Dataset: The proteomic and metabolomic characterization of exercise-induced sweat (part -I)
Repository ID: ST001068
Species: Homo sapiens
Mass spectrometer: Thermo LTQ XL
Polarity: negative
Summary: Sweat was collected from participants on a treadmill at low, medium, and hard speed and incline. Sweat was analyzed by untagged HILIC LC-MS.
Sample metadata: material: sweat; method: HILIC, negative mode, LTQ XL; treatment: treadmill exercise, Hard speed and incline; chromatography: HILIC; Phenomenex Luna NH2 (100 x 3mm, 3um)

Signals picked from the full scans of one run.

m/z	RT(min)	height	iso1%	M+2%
193.054	0.03	2.2e4	-	-
186.801	0.09	3.0e4	-	-
128.960	0.09	3.5e4	-	-
186.796	0.12	3.1e4	-	-
193.056	0.14	2.5e4	-	-
129.056	0.19	3.6e4	-	-
186.795	0.19	2.7e4	-	-
186.806	0.23	3.1e4	-	-
186.799	0.25	2.9e4	-	-
193.054	0.27	2.6e4	-	-
100.961	0.36	3.5e4	-	-
186.810	0.44	2.8e4	-	-
186.785	0.48	2.9e4	-	-
129.056	0.53	2.6e4	-	-
188.987	0.54	4.2e4	-	-
295.160	0.55	9.1e4	-	-
293.179	0.55	5.4e4	-	-
279.164	0.56	1.2e5	-	-
265.149	0.56	4.2e5	-	-
251.133	0.56	2.9e5	12	-
186.802	0.56	3.5e4	-	-
187.042	0.57	1.8e6	6	-
186.046	0.57	4.7e5	-	-
137.010	0.59	2.6e4	-	-
339.201	0.60	8.7e4	-	-
257.071	0.60	4.2e4	-	-
325.185	0.60	2.3e5	-	-
293.176	0.60	3.6e4	-	-
311.169	0.61	3.6e5	20	-
297.153	0.61	2.1e5	-	-
391.235	0.62	6.4e4	-	-
186.797	0.63	2.8e4	-	-
184.073	0.63	7.5e4	-	-
128.960	0.64	2.8e4	-	-
112.986	0.64	8.5e5	-	-
124.992	0.64	3.9e4	-	-
201.113	0.65	5.2e4	-	-
146.909	0.66	6.5e4	-	-
187.098	0.66	6.2e4	-	-
178.881	0.66	1.3e5	-	-
